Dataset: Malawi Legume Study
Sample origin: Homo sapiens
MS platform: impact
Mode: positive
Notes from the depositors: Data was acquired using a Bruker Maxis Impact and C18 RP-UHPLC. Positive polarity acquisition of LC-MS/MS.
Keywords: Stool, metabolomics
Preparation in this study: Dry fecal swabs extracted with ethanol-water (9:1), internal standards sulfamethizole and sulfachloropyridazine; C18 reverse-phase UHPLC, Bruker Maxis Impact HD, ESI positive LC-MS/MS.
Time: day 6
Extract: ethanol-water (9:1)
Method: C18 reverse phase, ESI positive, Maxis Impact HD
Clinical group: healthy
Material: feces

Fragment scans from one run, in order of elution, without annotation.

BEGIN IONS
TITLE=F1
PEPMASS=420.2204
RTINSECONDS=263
130.062 182
166.084 149
168.097 29
180.099 51
235.122 57
236.125 56
250.143 26
277.133 49
280.119 41
291.166 106
292.166 24
295.139 999
296.141 211
297.142 29
303.164 72
304.171 29
365.282 33
383.283 35
END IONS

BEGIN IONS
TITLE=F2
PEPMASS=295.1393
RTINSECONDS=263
130.062 130
166.085 116
181.021 107
207.096 116
221.103 181
221.826 141
235.121 172
235.928 96
240.936 110
242.277 127
248.145 124
254.150 99
257.754 99
264.148 96
265.949 99
268.079 96
280.119 155
295.139 999
END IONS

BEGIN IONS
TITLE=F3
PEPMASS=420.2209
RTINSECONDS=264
130.064 192
131.068 50
166.083 155
167.090 35
180.101 67
222.117 21
235.120 52
236.132 47
280.116 36
291.167 191
292.172 34
295.139 999
296.142 237
297.138 30
303.165 120
END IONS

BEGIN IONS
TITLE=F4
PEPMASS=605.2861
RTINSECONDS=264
80.054 463
87.042 193
89.059 957
102.066 590
124.080 532
133.083 999
146.092 656
148.072 265
155.098 340
166.084 695
177.109 835
188.100 297
199.123 264
221.133 342
289.151 876
290.155 242
291.167 534
605.286 207
END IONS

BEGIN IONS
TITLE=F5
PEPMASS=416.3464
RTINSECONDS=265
113.094 101
116.065 108
147.115 147
153.033 98
166.086 196
206.049 108
267.031 95
277.132 124
280.118 166
295.136 307
331.101 98
347.086 98
369.671 98
371.972 104
397.297 127
398.339 362
414.336 124
416.347 999
END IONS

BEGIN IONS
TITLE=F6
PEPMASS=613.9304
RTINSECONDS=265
80.053 322
87.042 162
89.059 999
102.066 424
124.079 527
133.083 844
144.075 152
146.090 370
155.095 124
168.105 129
177.110 573
178.114 143
188.097 126
190.115 166
199.122 219
221.136 362
232.126 140
243.157 178
END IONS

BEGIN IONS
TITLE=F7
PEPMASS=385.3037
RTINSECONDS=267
129.088 192
147.116 128
149.130 90
150.003 99
159.112 104
175.140 149
201.160 107
203.173 99
219.127 92
239.177 92
253.187 116
288.722 97
323.270 166
341.201 90
345.100 118
349.283 121
368.299 168
385.304 999
END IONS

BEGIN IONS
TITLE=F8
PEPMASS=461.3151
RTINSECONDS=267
114.090 46
136.076 44
187.095 74
259.079 43
260.036 52
293.133 53
314.171 44
353.962 44
369.297 44
372.076 43
400.169 43
409.271 72
427.271 84
430.170 61
458.802 107
459.304 86
459.736 67
461.313 999
END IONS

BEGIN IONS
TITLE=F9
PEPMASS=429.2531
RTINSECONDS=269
86.100 46
95.089 40
97.991 40
119.083 45
170.098 46
220.134 39
223.129 49
227.157 45
285.194 50
287.142 55
333.233 53
333.770 40
371.249 49
386.757 39
399.142 38
413.291 66
427.263 67
429.253 999
END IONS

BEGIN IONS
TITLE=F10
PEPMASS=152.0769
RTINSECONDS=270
111.007 179
117.040 694
119.000 189
120.059 547
123.010 326
124.053 231
127.913 168
129.062 999
132.039 263
133.056 242
138.066 978
139.842 200
141.074 536
END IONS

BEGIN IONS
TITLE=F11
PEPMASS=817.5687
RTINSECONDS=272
199.145 32
213.162 42
227.175 22
245.150 27
247.163 25
254.199 23
319.236 25
337.248 30
355.257 999
356.260 261
357.266 34
373.268 536
374.270 177
391.276 22
799.559 62
817.565 171
END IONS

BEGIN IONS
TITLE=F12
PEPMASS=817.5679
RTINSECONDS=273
199.146 64
213.164 68
245.152 55
254.207 86
262.180 59
273.188 49
337.249 52
355.258 999
356.260 233
357.270 55
373.267 984
374.271 172
391.283 92
392.285 69
509.250 47
799.559 97
800.576 69
817.570 280
END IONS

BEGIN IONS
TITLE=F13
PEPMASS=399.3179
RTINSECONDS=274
127.111 230
135.114 116
147.114 126
149.059 153
162.135 109
166.085 158
169.061 116
171.113 129
172.117 109
239.169 119
253.199 119
254.189 99
315.238 107
363.300 102
371.324 124
381.311 999
382.312 172
383.314 119
END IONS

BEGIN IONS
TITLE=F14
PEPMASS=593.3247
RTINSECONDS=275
120.076 31
124.075 87
140.066 37
162.092 33
164.068 55
180.100 999
181.104 112
270.136 29
301.148 56
303.165 748
304.169 206
343.159 513
344.166 195
467.229 72
468.243 186
469.246 47
591.308 156
593.326 156
END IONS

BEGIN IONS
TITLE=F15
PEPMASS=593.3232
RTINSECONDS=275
124.074 42
140.067 30
164.068 88
180.099 681
181.103 107
301.152 83
302.149 26
303.165 999
304.170 211
343.160 266
344.167 110
466.220 23
468.241 234
469.241 54
470.248 25
573.274 20
591.307 143
593.321 250
END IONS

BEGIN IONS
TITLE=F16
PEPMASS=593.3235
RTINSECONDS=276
124.076 60
138.091 21
164.067 54
180.100 838
181.103 81
301.150 99
303.166 999
304.170 229
343.160 225
344.165 96
345.170 26
468.244 258
469.247 72
590.288 24
591.309 129
593.324 271
END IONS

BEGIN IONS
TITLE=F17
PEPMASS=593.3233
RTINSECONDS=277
124.074 89
164.068 101
166.086 27
180.100 999
181.103 119
211.124 28
301.150 223
302.153 47
303.166 905
304.170 267
343.161 391
344.164 213
345.179 38
466.222 63
468.243 169
469.242 60
591.311 127
593.321 144
END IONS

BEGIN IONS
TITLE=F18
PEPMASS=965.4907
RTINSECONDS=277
85.029 35
216.926 31
281.057 50
309.061 35
331.097 118
333.110 60
391.120 59
415.108 37
427.108 58
445.122 134
507.124 277
508.128 43
526.139 41
536.180 31
591.305 34
827.715 34
963.513 38
965.496 999
END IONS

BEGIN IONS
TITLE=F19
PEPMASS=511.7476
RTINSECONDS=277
81.068 89
135.115 81
163.146 68
177.005 92
218.997 65
279.036 95
293.018 109
335.024 75
481.091 101
482.089 84
491.219 94
491.726 63
500.240 999
500.743 531
501.246 217
501.741 65
502.233 81
511.751 70
END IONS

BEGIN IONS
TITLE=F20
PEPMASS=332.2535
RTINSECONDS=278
105.069 44
118.063 62
127.100 39
134.109 50
150.062 56
237.960 40
240.146 43
264.168 48
283.118 42
287.046 39
297.249 54
304.678 54
307.131 46
314.247 327
315.250 70
316.233 46
330.263 51
332.254 999
END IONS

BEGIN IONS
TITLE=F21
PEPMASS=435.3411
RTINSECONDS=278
133.098 233
144.089 120
159.115 162
187.149 129
201.160 184
213.159 144
227.176 159
231.170 120
254.194 175
256.210 169
267.216 129
271.207 138
381.303 429
399.318 999
400.323 144
405.214 129
417.334 650
418.336 144
END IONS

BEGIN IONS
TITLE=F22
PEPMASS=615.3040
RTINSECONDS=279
124.076 67
146.055 108
180.101 187
188.069 90
190.081 92
202.082 395
203.085 81
303.167 102
311.134 70
313.147 737
314.151 215
323.129 67
325.147 311
413.226 69
490.220 127
493.177 67
613.293 259
615.303 999
END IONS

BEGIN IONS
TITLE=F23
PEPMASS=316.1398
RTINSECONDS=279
121.088 63
124.074 66
149.058 307
158.971 43
167.086 55
180.100 999
181.102 150
196.064 52
204.034 82
222.042 192
224.062 72
240.050 260
258.058 102
301.165 58
302.150 52
303.169 347
304.169 100
316.143 135
END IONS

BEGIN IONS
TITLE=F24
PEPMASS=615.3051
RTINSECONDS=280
180.100 178
190.083 53
202.082 496
281.155 59
303.167 163
311.130 54
313.147 637
314.153 118
325.146 258
326.147 62
347.123 66
413.233 53
431.247 39
490.224 85
493.186 52
511.194 59
613.293 176
615.305 999
END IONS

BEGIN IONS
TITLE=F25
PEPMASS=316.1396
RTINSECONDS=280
124.074 199
138.094 64
149.059 157
166.082 74
180.101 999
181.104 142
196.060 57
214.070 53
222.043 135
223.040 54
240.052 389
241.062 62
242.070 47
255.159 69
258.058 82
272.075 49
303.167 436
304.171 45
END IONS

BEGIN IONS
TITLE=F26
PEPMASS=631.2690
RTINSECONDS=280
180.102 231
204.024 89
222.040 115
240.052 208
303.164 184
329.113 99
346.111 102
347.127 325
348.116 124
359.120 97
365.134 430
366.135 105
377.135 147
400.121 112
506.191 132
508.197 191
629.269 214
631.268 999
END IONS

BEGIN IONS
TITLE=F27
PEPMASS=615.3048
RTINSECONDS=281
180.100 111
190.080 59
202.082 432
203.085 55
303.163 107
311.135 88
313.148 690
314.149 121
325.148 344
326.150 80
413.236 96
431.235 53
490.224 138
493.188 53
511.198 118
512.196 57
613.290 103
615.305 999
END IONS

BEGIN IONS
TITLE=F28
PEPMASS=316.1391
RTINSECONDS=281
105.030 86
121.089 53
135.104 61
138.087 88
149.057 280
150.061 108
162.082 62
178.050 81
180.100 999
181.106 164
222.040 141
240.050 387
255.160 118
258.057 92
301.146 83
303.167 302
304.164 120
316.139 92
END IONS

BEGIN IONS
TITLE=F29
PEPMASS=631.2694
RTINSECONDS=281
180.100 144
211.929 110
240.049 106
242.066 90
303.141 110
304.168 112
329.159 126
347.127 647
348.133 96
359.119 120
365.136 466
399.160 98
401.130 100
506.179 120
508.204 184
509.164 104
629.260 266
631.271 999
END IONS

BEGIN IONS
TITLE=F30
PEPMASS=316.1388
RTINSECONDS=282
105.031 105
120.082 90
124.073 90
149.058 677
180.099 999
181.106 100
194.049 160
204.031 120
208.022 90
222.044 220
240.051 315
250.073 92
255.168 105
258.063 287
273.076 87
301.150 92
303.165 217
304.165 217
END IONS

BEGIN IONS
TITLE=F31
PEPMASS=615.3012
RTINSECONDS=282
202.083 309
203.086 104
213.967 147
303.169 193
313.149 731
314.154 142
325.147 241
326.153 167
395.219 164
413.225 353
414.234 112
431.247 138
449.242 100
493.181 283
511.195 489
529.209 156
613.288 197
615.305 999
END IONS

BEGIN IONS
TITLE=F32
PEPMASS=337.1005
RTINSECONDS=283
84.078 30
112.991 36
175.972 41
178.049 47
180.102 151
203.102 33
205.032 38
212.122 40
222.038 50
230.141 35
240.048 43
261.166 43
277.208 31
295.137 33
313.926 31
316.142 117
329.173 32
337.100 999
END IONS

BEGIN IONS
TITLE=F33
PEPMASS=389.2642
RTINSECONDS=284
90.011 75
117.069 51
121.097 57
135.123 59
175.103 106
177.125 95
195.132 66
197.130 90
209.057 64
213.157 79
233.154 105
236.013 51
325.246 59
353.243 86
371.255 121
372.251 86
387.280 57
389.262 999
END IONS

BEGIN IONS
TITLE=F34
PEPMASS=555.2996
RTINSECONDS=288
85.028 192
120.084 142
130.050 107
130.086 104
145.022 113
145.078 98
164.918 129
177.108 104
231.169 104
235.788 135
284.965 123
334.200 110
401.045 154
438.998 95
489.700 104
551.480 120
553.286 353
555.301 999
END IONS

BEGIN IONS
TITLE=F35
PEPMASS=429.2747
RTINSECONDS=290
135.115 71
159.117 104
164.150 85
221.994 71
223.130 104
245.045 115
259.936 76
279.168 74
282.934 79
283.087 79
306.905 96
351.696 112
354.914 82
395.004 101
410.754 76
413.306 177
414.299 131
429.278 999
END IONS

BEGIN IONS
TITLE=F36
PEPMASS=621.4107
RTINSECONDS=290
245.934 124
246.919 87
247.932 66
269.932 76
274.928 87
289.940 140
290.924 95
329.955 121
331.954 137
393.965 189
413.967 103
415.956 81
455.980 66
475.986 118
477.983 144
539.997 326
558.012 136
621.410 999
END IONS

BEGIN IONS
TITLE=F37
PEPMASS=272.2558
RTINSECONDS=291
90.974 71
97.061 151
111.041 55
117.995 71
123.116 58
183.167 60
200.113 110
224.233 135
226.873 58
230.143 88
236.211 71
246.150 71
250.936 55
254.246 999
255.247 318
256.270 143
269.018 91
272.254 214
END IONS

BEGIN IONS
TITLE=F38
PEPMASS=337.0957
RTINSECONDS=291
120.077 39
168.034 37
187.007 44
250.943 36
256.908 36
256.934 55
296.076 59
300.151 39
301.126 39
303.154 40
305.152 59
316.134 74
330.881 44
333.672 40
335.179 59
335.219 89
335.271 40
337.099 999
END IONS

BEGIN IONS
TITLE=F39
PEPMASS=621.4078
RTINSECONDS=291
243.939 152
245.939 115
246.917 85
274.930 68
289.941 71
290.922 70
311.944 70
331.948 154
349.961 85
351.958 96
393.962 171
413.971 77
455.981 127
475.988 94
477.992 92
539.996 286
558.007 122
621.408 999
END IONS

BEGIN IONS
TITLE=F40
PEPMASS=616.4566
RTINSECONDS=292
124.082 476
154.930 485
212.915 552
246.917 542
247.941 523
267.934 514
274.933 504
287.947 619
311.941 504
331.943 495
383.319 438
393.970 723
431.244 771
475.990 999
511.202 761
540.001 723
552.214 628
616.465 619
END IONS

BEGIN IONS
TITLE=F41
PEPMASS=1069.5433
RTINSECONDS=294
127.038 197
141.019 125
145.050 102
305.084 115
405.348 230
423.357 999
424.353 269
441.361 102
567.402 333
568.409 146
581.372 133
726.410 138
743.419 182
744.422 105
761.338 108
762.451 105
985.182 105
1069.545 197
END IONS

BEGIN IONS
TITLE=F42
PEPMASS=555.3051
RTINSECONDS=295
85.027 329
130.086 82
138.053 77
162.082 77
197.081 77
198.122 77
284.121 108
330.185 77
331.183 74
335.224 85
369.333 77
373.133 82
392.290 116
474.234 90
508.294 77
526.012 80
553.288 311
555.299 999
END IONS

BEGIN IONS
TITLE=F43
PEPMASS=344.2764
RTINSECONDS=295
85.027 92
123.047 54
144.100 103
203.972 58
220.038 65
228.887 67
240.231 71
241.234 72
285.950 63
294.010 83
298.019 60
298.182 56
298.948 63
314.122 63
321.041 62
327.213 56
342.268 87
344.277 999
END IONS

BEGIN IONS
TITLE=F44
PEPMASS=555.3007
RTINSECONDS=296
84.078 74
107.087 74
130.070 108
144.102 303
153.089 77
159.121 95
190.060 80
270.138 98
274.107 90
303.174 90
320.171 77
334.216 100
368.291 85
412.171 87
491.463 90
535.310 90
553.283 277
555.304 999
END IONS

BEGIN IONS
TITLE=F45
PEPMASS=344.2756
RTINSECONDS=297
77.006 45
85.025 119
120.080 50
129.101 39
163.073 62
172.040 39
201.191 50
245.191 45
253.946 53
285.204 83
289.135 59
291.202 37
298.175 52
325.247 63
326.261 37
330.081 43
342.269 98
344.277 999
END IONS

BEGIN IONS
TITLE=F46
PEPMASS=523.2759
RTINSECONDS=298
101.060 62
138.108 54
145.050 47
180.098 53
321.237 48
337.833 47
341.305 113
361.654 50
363.181 97
380.187 151
382.185 59
431.126 48
464.122 50
464.207 999
465.208 110
466.205 69
521.273 98
523.277 711
END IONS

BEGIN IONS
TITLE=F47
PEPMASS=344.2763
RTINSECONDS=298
83.084 94
85.028 609
111.083 94
116.068 94
123.119 76
135.046 66
144.104 155
156.047 68
163.078 68
167.039 81
183.173 134
195.987 86
201.178 86
213.064 74
288.156 66
325.249 127
332.010 84
344.274 999
END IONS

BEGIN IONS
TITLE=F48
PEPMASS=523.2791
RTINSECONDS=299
89.061 51
121.103 49
132.987 49
139.046 67
140.075 63
142.026 58
148.058 48
166.082 51
336.200 55
380.193 48
421.264 60
462.195 57
464.202 678
465.207 202
466.180 46
466.222 91
521.314 52
523.273 999
END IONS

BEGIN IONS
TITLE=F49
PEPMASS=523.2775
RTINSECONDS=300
90.978 56
162.112 82
172.122 49
278.196 52
327.174 56
339.292 64
341.297 55
362.169 52
380.185 64
400.214 52
405.308 55
422.061 68
464.201 897
465.203 197
466.202 62
476.867 52
508.303 52
523.276 999
END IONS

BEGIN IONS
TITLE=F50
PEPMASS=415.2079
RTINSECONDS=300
118.846 43
119.083 999
120.087 137
129.055 50
135.079 78
136.082 44
198.931 52
281.137 70
286.172 47
308.095 42
324.280 42
381.020 47
381.773 43
395.296 63
413.279 43
413.311 75
413.342 59
415.203 109
END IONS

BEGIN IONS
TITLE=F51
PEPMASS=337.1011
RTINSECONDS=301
77.018 52
135.098 63
147.080 48
170.083 57
209.167 40
212.067 68
227.960 52
242.918 48
257.914 52
289.207 40
310.117 50
313.009 70
313.131 42
321.083 39
321.202 39
331.215 57
335.219 64
337.100 999
END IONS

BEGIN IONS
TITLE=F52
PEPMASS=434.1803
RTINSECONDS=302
119.085 999
120.087 66
124.990 38
129.054 52
135.078 343
136.081 48
161.092 35
166.036 48
203.023 39
233.074 62
281.134 156
300.108 301
303.119 50
367.147 194
368.148 32
415.208 253
416.210 95
434.180 47
END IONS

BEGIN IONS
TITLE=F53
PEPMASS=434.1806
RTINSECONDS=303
83.051 23
91.037 25
119.084 999
120.088 91
129.023 27
129.055 46
135.079 348
136.083 35
161.096 27
203.020 24
281.134 152
295.116 47
300.109 180
367.144 210
368.146 44
415.203 379
416.207 155
417.221 28
END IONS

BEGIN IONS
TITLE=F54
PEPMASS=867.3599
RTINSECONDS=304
119.087 26
234.114 29
267.243 27
283.035 27
300.053 27
313.052 26
437.189 103
453.162 999
454.167 382
455.107 31
455.157 219
507.577 31
517.350 28
529.042 27
551.110 35
610.511 29
618.072 26
791.984 32
END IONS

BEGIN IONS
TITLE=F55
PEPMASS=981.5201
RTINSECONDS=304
160.125 49
184.782 41
193.113 46
230.897 43
272.828 49
437.130 97
437.187 999
438.191 391
439.184 118
439.214 72
478.816 43
519.096 43
530.040 41
551.663 65
588.577 43
655.572 43
862.975 46
915.017 56
END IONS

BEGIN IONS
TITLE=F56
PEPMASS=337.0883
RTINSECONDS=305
126.025 631
220.091 736
245.084 579
249.046 631
257.181 552
262.044 762
264.157 710
267.159 552
273.088 710
277.129 789
278.094 736
287.143 605
294.137 999
309.115 631
318.668 815
324.162 736
327.036 579
335.200 894
END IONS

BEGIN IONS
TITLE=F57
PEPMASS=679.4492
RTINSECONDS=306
124.079 49
162.108 45
168.105 45
177.112 60
193.070 49
255.006 49
381.211 49
446.160 45
538.490 50
539.527 50
548.326 49
622.038 45
634.463 47
658.990 54
667.869 62
672.016 58
677.858 62
679.449 999
END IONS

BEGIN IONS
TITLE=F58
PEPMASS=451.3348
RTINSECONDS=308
123.113 94
135.120 121
149.132 113
157.086 173
190.164 94
202.162 91
203.186 88
207.134 102
217.199 138
229.193 113
255.208 127
319.906 88
323.273 105
342.278 99
397.305 380
415.317 999
416.322 151
448.289 91
END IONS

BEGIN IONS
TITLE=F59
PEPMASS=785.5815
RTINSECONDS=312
119.082 69
135.115 42
173.130 37
181.122 73
184.071 58
195.138 59
217.194 41
247.168 55
275.200 86
316.102 37
339.268 66
341.269 47
357.277 999
358.277 334
375.291 145
467.264 48
481.104 42
781.895 37
END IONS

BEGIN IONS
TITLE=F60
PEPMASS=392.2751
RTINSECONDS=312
85.028 303
120.078 26
125.094 26
134.055 35
143.064 25
144.097 32
178.104 26
191.176 29
198.156 37
231.180 31
304.158 31
333.204 185
347.174 32
349.014 33
371.104 29
372.677 39
390.266 56
392.273 999
END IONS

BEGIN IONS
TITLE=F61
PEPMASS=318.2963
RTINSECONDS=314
82.943 79
122.097 106
131.086 103
137.127 79
150.060 72
188.098 82
193.159 89
197.069 110
229.098 117
254.284 120
263.233 103
264.271 110
267.037 103
271.119 76
282.287 72
300.286 117
306.147 148
318.298 999
END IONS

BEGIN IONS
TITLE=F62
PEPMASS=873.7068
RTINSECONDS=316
135.117 84
175.148 101
201.166 128
215.176 100
365.320 112
383.328 999
384.327 420
385.335 89
401.335 402
402.338 233
417.336 87
419.346 75
420.355 90
437.190 280
437.358 108
438.196 115
443.305 84
873.695 86
END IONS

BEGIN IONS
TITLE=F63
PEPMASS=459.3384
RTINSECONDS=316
84.042 37
102.052 39
153.087 37
171.120 37
175.107 39
191.099 39
221.034 40
287.109 39
306.102 36
309.709 36
358.285 46
365.315 43
444.294 39
456.329 39
456.837 53
457.201 44
457.323 167
459.340 999
END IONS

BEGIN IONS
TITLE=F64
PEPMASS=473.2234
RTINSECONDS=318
137.060 45
152.152 47
174.069 52
177.035 57
225.183 47
230.054 52
277.215 70
299.155 47
307.101 57
375.129 50
397.214 44
401.014 47
401.231 44
429.888 45
441.224 50
447.243 47
471.269 65
473.224 999
END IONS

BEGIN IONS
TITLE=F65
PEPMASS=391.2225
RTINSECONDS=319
85.027 443
93.037 172
105.069 454
123.111 153
125.097 141
133.100 274
135.044 219
135.114 129
144.100 286
145.103 129
183.063 219
222.079 141
265.187 172
309.110 141
333.204 639
334.209 168
344.156 133
391.219 999
END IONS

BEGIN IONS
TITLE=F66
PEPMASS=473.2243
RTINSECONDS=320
101.065 19
121.095 21
140.083 23
257.114 24
265.186 18
301.198 18
331.124 21
335.249 23
380.179 18
385.056 23
406.170 19
415.684 27
436.010 21
450.266 18
451.213 41
471.188 20
471.299 144
473.225 999
END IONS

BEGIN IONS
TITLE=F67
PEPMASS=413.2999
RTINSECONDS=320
95.088 79
133.062 519
185.133 77
200.155 113
225.162 98
227.177 87
271.153 120
287.199 96
361.301 75
378.041 77
384.020 92
389.168 122
393.340 85
395.287 999
396.290 171
397.303 83
411.289 149
413.301 292
END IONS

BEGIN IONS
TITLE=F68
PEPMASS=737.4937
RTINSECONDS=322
115.042 63
139.106 52
161.132 70
184.052 54
199.124 48
222.109 44
248.104 52
283.168 48
290.136 150
291.173 68
301.300 55
349.152 59
352.804 44
536.475 63
590.189 46
633.071 63
715.578 61
737.492 999
END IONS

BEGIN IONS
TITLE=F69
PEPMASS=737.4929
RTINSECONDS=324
89.061 17
159.108 19
243.056 18
281.132 25
291.944 19
301.152 24
377.194 17
385.423 18
419.208 17
444.133 18
471.189 18
475.976 19
489.345 18
523.194 18
558.702 21
644.970 20
678.728 21
737.493 999
END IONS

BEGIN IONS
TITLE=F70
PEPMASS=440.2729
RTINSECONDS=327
82.072 68
85.064 75
140.069 136
179.015 82
190.112 66
197.044 72
199.089 72
217.197 77
238.102 72
286.935 72
299.253 999
300.262 360
365.320 86
370.661 84
379.224 84
407.192 72
438.318 378
440.273 208
END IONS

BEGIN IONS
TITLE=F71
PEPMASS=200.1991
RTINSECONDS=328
79.052 60
84.955 68
108.042 50
118.937 68
123.026 92
146.963 55
153.962 45
156.971 76
163.145 60
174.989 58
176.973 103
177.950 42
187.094 95
200.201 999
END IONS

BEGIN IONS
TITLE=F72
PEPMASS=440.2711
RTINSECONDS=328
81.020 96
121.099 103
209.973 106
223.206 93
268.262 125
274.064 132
281.112 103
299.254 999
300.260 344
342.974 103
349.238 96
359.267 106
370.685 96
383.330 112
415.061 106
418.495 96
422.264 106
438.312 231
END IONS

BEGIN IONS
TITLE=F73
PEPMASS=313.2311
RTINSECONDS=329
85.028 58
99.985 80
114.034 63
149.060 300
162.001 46
177.119 39
183.060 41
187.115 44
192.059 44
218.016 47
220.032 39
247.217 47
278.966 60
281.244 68
282.127 51
293.208 93
311.177 41
313.232 999
END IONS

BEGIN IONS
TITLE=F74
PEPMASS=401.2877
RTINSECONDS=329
95.089 161
129.049 94
145.098 117
159.119 194
189.131 111
213.165 144
219.174 90
232.169 154
241.190 90
255.211 184
293.170 121
335.141 101
339.126 107
358.260 117
383.330 999
384.323 131
399.320 194
401.282 674
END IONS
